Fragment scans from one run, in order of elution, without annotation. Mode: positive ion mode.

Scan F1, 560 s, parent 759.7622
# top, over 70%
102.1291,759.7546
# high, 30 to 70%
184.0741
# low, up to 10%
185.0774,696.5889

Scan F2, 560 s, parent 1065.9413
# top, over 70%
391.2841,640.6252
# high, 30 to 70%
675.6650,1065.9376
# mid, 10 to 30%
149.0237
# low, up to 10%
279.1582,360.3531,658.6367

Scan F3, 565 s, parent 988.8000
# top, over 70%
988.7864
# high, 30 to 70%
953.7540
# mid, 10 to 30%
627.5325
# low, up to 10%
309.2213,339.2914,341.3038,625.5142,643.5239,647.5056,649.5162,651.5331,659.5930,669.4858,970.7842,971.7632

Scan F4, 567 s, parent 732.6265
# top, over 70%
369.3525
# high, 30 to 70%
697.5882,732.6230
# mid, 10 to 30%
395.3703
# low, up to 10%
175.1472,255.2121,329.2422,367.3363,411.3640

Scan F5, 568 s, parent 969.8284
# top, over 70%
969.8301
# mid, 10 to 30%
184.0736
# low, up to 10%
367.2208,603.5239,604.5211,652.5270,685.4659,685.5593,916.7843,934.7537,934.7829,934.8419,951.8884,966.6414,966.7002

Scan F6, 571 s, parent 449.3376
# top, over 70%
59.0631,449.3365
# low, up to 10%
102.1255,389.0089

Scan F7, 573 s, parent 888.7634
# top, over 70%
871.7335,888.7569
# high, 30 to 70%
615.4976
# mid, 10 to 30%
575.5021,577.5188,589.4821,591.4947
# low, up to 10%
277.2159,617.5090

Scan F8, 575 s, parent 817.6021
# top, over 70%
817.6086
# low, up to 10%
88.1154,100.1150,184.0737,185.0795,186.0855,359.1885,397.3907,735.5660,759.5635,759.5829,800.4871,800.5191

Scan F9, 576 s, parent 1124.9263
# top, over 70%
397.3811,1124.9142
# high, 30 to 70%
699.6050,734.6474
# mid, 10 to 30%
391.2899
# low, up to 10%
303.2398,395.3695,734.6139,1089.8976

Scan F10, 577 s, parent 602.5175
# top, over 70%
602.5205
# high, 30 to 70%
88.1127
# low, up to 10%
555.2712

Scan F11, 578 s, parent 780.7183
# top, over 70%
745.6250
# high, 30 to 70%
88.1136,353.2119,623.4991,763.6312
# mid, 10 to 30%
241.0813,297.1470,567.4476,597.4825,679.5712,721.4805
# low, up to 10%
102.1288,184.0719,199.0717,222.0534,369.3372,369.3611,463.3000,474.3325,475.3285,491.3375,492.3455,493.3532,511.3741,575.5009,623.5430,715.5897,727.5995,744.6354,745.7018,762.6379,763.7074

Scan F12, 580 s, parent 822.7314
# top, over 70%
822.7257
# mid, 10 to 30%
88.1129
# low, up to 10%
241.0843,369.3557,415.2093,517.7220,518.7158,538.5224,563.5080,613.8875,613.9061,614.8681,620.5084,623.4979,679.5617,679.5862,745.6415,762.5393,762.6641,769.6157,769.6685,787.5989,787.6339,787.7826,792.5578,804.7768,805.5936,805.6878,805.7081

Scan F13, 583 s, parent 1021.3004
# top, over 70%
1021.3014
# mid, 10 to 30%
985.8440,986.8248
# low, up to 10%
59.0625,369.3527,370.3461,764.6295,961.4010,961.5673,985.8721

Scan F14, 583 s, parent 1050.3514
# top, over 70%
184.0741
# mid, 10 to 30%
793.6592,1050.3363
# low, up to 10%
88.1124,124.9978,391.2786,937.5544,967.6163,990.4847

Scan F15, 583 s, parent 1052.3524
# top, over 70%
1052.3381
# high, 30 to 70%
88.1119,184.0754,957.5474
# mid, 10 to 30%
665.4832,984.7785
# low, up to 10%
632.6289

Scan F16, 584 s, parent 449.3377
# top, over 70%
59.0627,449.3403

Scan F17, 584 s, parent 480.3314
# top, over 70%
88.1119
# high, 30 to 70%
89.1166
# mid, 10 to 30%
102.1314,463.1415,463.3839,480.3327
# low, up to 10%
371.0980,445.3490

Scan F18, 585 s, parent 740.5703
# top, over 70%
369.3497,495.4406
# high, 30 to 70%
467.4055,481.4246,523.4670
# mid, 10 to 30%
509.4576,694.5618
# low, up to 10%
135.1157,350.3308,370.3441,439.3688,467.4240,509.4321,551.5101,669.5579,691.6293,722.6143

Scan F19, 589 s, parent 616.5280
# top, over 70%
557.1627,616.5269
# high, 30 to 70%
102.1292
# mid, 10 to 30%
497.3842,565.3349,599.4932
# low, up to 10%
88.1125,283.0230,369.3532,427.3026,498.1455,581.3673,581.4510,599.4587,599.5745,614.1961

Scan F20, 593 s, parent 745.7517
# top, over 70%
745.7528
# high, 30 to 70%
709.5545
# mid, 10 to 30%
88.1139,341.2112
# low, up to 10%
59.0648,88.0767,184.0739,369.3468,370.3456,375.2097,398.3914,685.4933,685.5284,687.5634

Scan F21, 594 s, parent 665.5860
# top, over 70%
369.3498
# mid, 10 to 30%
279.2346,297.2375,367.3358,648.5523,648.6683,665.5948
# low, up to 10%
161.1342,175.1464,383.3312,648.7276

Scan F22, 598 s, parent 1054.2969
# top, over 70%
1054.2889
# mid, 10 to 30%
184.0733,355.0695
# low, up to 10%
185.0773,186.0777,221.0830,281.0501,295.1028,299.0612,341.0205,429.0919,503.1076,577.1207,796.6597,796.6938,797.6721,799.1782,1002.7828,1037.2480,1050.5007

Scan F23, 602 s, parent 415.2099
# top, over 70%
415.2071
# high, 30 to 70%
119.0878
# mid, 10 to 30%
89.1163
# low, up to 10%
88.1140,102.1271,151.0737,161.1100,205.1176,256.9560,294.9214,295.2001

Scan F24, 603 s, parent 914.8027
# top, over 70%
914.7972
# high, 30 to 70%
603.5300
# mid, 10 to 30%
897.7356
# low, up to 10%
88.1135,264.2702,577.5103,601.5071,610.5911,615.5114,813.6111

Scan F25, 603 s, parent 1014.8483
# top, over 70%
1014.8393
# mid, 10 to 30%
925.7203
# low, up to 10%
88.1135,575.5090,623.5085,901.7115,925.6632,925.7748,954.6707,954.6979,955.6815,979.8389,984.1455

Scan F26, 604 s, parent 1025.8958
# top, over 70%
1025.8969
# mid, 10 to 30%
184.0728
# low, up to 10%
369.3577,370.3595,468.3484,469.3540,581.4161,624.5140,741.6354,769.6607,990.8010,990.8536,1022.5795

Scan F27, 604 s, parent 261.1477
# top, over 70%
98.9777
# high, 30 to 70%
99.9797,141.0040,141.0190,158.9937,160.0011
# mid, 10 to 30%
99.9869,116.9904,140.0035,140.9872,141.0408,160.0445,178.0502,201.0139,201.0499
# low, up to 10%
177.0047,177.0422,200.0176,201.0029

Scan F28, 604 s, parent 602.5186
# top, over 70%
602.5164
# high, 30 to 70%
88.1126,264.2703
# mid, 10 to 30%
262.2502
# low, up to 10%
252.2742,282.2771,500.3066,584.5899

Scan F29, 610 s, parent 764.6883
# top, over 70%
764.6854
# mid, 10 to 30%
88.1129,102.1291,184.0714,579.5290,579.5548,617.1729
# low, up to 10%
57.0782,97.1040,369.3620,493.4647,579.5037,645.5566,729.7348,729.7614,747.7214,762.1312

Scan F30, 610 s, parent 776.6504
# top, over 70%
369.3504
# high, 30 to 70%
671.5828,776.6611
# mid, 10 to 30%
303.2256,716.4489,741.7688
# low, up to 10%
88.1128,367.3437,671.5469,734.4701,759.6805

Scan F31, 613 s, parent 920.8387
# top, over 70%
575.5013,616.6009
# high, 30 to 70%
599.5037,647.5009
# mid, 10 to 30%
262.2534,598.5898,623.5059,877.7187,902.8212,903.7384
# low, up to 10%
264.2675,311.2353,313.2713,577.5149,601.5212,621.4877,649.5182,885.7295

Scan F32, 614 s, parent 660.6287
# top, over 70%
369.3523,660.6296
# low, up to 10%
625.5844

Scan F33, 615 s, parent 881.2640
# top, over 70%
881.2594
# mid, 10 to 30%
576.8071,577.8076,578.8112,579.8204,609.8638
# low, up to 10%
575.7920,580.8077,580.8270,581.8408,602.5141,607.8445,608.8339,608.8608,608.9011,610.8691,611.8747,612.8748,612.8882,621.5619,845.8995

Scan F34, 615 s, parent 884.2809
# top, over 70%
884.2820
# mid, 10 to 30%
579.8213,580.8293,611.8755,612.8820
# low, up to 10%
563.5014,578.8172,581.8358,589.5141,611.5009,613.8842,625.5099,866.8271

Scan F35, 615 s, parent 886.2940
# top, over 70%
886.2945
# high, 30 to 70%
581.8334,613.8892
# low, up to 10%
580.8300,582.8392,612.8868,614.8907

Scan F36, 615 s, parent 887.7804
# top, over 70%
887.7721
# mid, 10 to 30%
581.8318,582.8373
# low, up to 10%
59.0641,564.4954,566.5001,583.8428,589.5347,605.5171,613.8868,614.8911,615.9031,631.5081,786.5864,786.6388,869.8043,869.8549,870.7547,884.9596

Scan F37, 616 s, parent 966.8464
# top, over 70%
966.8381
# mid, 10 to 30%
88.1130
# low, up to 10%
59.0620,369.3440,429.3711,430.3750,431.3900,488.4242,489.4324,931.8759,948.8732,949.7427,949.7741

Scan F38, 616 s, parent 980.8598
# top, over 70%
963.7271,980.8526
# low, up to 10%
102.1278,291.2298,655.4937,945.8011,963.8707

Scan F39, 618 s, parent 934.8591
# top, over 70%
630.6165
# high, 30 to 70%
916.8410,934.8478
# mid, 10 to 30%
264.2681,612.6042

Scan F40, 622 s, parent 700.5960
# top, over 70%
381.3486,700.6010
# high, 30 to 70%
369.3493
# mid, 10 to 30%
297.2593,379.3355,383.3622,602.5262
# low, up to 10%
147.1196,161.1351,163.1488,215.1793,255.2113,257.2210,311.2787,683.5891

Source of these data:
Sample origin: Rattus norvegicus
Method: reversed phase LC-QTOF
Genotype: high capacity runner
Treatment: caloric restriction 40%
Material: plasma
Feeding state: Fast
Time: 52 weeks of diet
Title: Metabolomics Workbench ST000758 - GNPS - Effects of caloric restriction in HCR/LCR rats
